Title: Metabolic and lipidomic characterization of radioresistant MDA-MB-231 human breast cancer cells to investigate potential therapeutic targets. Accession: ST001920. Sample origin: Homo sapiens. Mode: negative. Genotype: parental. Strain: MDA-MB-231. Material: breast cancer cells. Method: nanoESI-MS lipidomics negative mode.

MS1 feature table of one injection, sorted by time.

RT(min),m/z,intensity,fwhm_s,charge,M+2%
1.64,550.3,3.4e3,3,-,-
1.64,1012.5,3.3e3,5,1,-
1.64,836.8,2.8e3,3,-,-
1.64,792.4,2.8e3,3,-,-
1.64,556.4,2.7e3,4,-,-
1.65,612.9,4.7e3,12,-,-
1.65,615.2,3.6e3,11,-,-
1.65,1038.6,3.2e3,7,-,-
1.65,621.1,2.4e3,8,-,-
1.65,560.2,5.3e3,5,-,-
1.65,568.1,4.7e3,2,-,-
1.65,746.5,3.3e3,5,-,-
1.65,1067.1,3.2e3,11,-,-
1.65,624.1,2.7e3,12,-,-
1.65,886.6,5.4e3,2,-,-
1.65,757.7,3.7e3,2,-,-
1.65,633.3,2.5e3,2,-,-
1.65,577.7,3.6e3,3,-,-
1.65,579.3,2.9e3,6,-,-
1.65,641.8,2.5e3,19,-,-
1.65,624.3,2.4e3,3,-,-
1.65,578.1,4.7e3,8,-,-
1.65,1039.7,2.7e3,10,-,-
1.65,639.2,2.5e3,4,-,-
1.66,791.5,3.9e3,11,-,-
1.66,507.1,3.4e3,8,-,-
1.66,551.1,3.2e3,8,-,-
1.66,775.5,2.6e3,3,-,-
1.66,610.2,6.4e3,8,-,-
1.66,783.9,4.1e3,3,-,-
1.66,819.6,3.9e3,2,1,-
1.66,831.6,3.2e3,7,-,-
1.66,816.3,3.9e3,1,-,-
1.66,732.4,2.5e3,2,-,-
1.66,511.0,5.7e3,6,-,-
1.66,748.6,5.6e3,4,1,-
1.66,606.9,5.3e3,8,-,-
1.66,775.7,3.0e3,1,-,-
1.66,862.6,2.7e3,7,-,-
1.66,761.2,6.0e3,6,-,-
1.66,864.6,4.1e3,5,-,-
1.66,835.9,3.9e3,2,-,-
1.66,1042.6,3.2e3,12,1,-
1.66,640.0,2.8e3,5,-,-
1.66,746.5,2.7e3,3,-,-
1.67,509.5,4.2e3,1,-,-
1.67,776.5,4.0e3,3,-,-
1.67,549.1,2.9e3,6,-,-
1.67,778.5,2.7e3,9,1,-
1.67,764.4,2.6e3,8,-,-
1.67,744.6,2.4e3,4,-,-
1.67,592.1,4.4e3,7,1,-
1.67,1067.1,3.5e3,5,-,-
1.67,750.6,3.4e3,3,-,-
1.67,634.9,2.7e3,9,-,-
1.67,538.5,4.3e3,3,-,-
1.67,805.6,3.9e3,8,-,-
1.67,1040.6,3.6e3,7,-,-
1.67,805.9,3.0e3,1,-,-
1.67,792.7,2.8e3,3,1,-
1.67,792.4,2.5e3,3,-,-
1.67,791.2,2.5e3,4,-,-
1.67,619.1,2.4e3,9,-,-
1.67,510.1,3.9e3,4,-,-
1.67,593.4,3.2e3,3,-,-
1.67,791.6,2.4e3,1,-,-
1.68,607.9,5.3e3,4,-,-
1.68,1065.1,3.7e3,5,-,-
1.68,1014.6,2.8e3,4,-,-
1.68,641.1,2.6e3,9,-,-
1.68,599.3,2.5e3,5,-,-
1.68,587.7,5.1e3,6,-,-
1.68,747.8,4.9e3,2,-,-
1.68,582.3,4.8e3,4,-,-
1.68,633.0,3.7e3,2,-,-
1.68,813.3,2.6e3,5,-,-
1.68,811.4,2.6e3,5,-,-
1.68,1039.0,2.4e3,3,-,-
1.68,784.1,4.9e3,15,-,-
1.68,595.3,4.5e3,1,-,-
1.68,630.8,3.6e3,9,-,-
1.68,762.7,2.9e3,1,-,-
1.68,766.5,2.5e3,5,-,-
1.68,744.7,2.4e3,5,-,-
1.68,835.6,6.2e3,5,1,-
1.68,538.1,5.6e3,1,-,-
1.68,551.1,4.0e3,7,-,-
1.68,861.4,3.6e3,2,-,-
1.68,833.4,3.1e3,3,-,-
1.68,816.4,3.0e3,3,-,-
1.68,1068.6,2.7e3,9,1,-
1.68,560.0,5.2e3,5,-,-
1.68,804.5,3.3e3,4,-,-
1.69,538.9,6.1e3,5,-,-
1.69,757.8,4.3e3,3,-,-
1.69,810.5,3.2e3,1,-,-
1.69,745.6,2.8e3,8,-,-
1.69,508.3,2.5e3,4,-,-
1.69,567.0,5.4e3,6,-,-
1.69,775.6,4.3e3,2,-,-
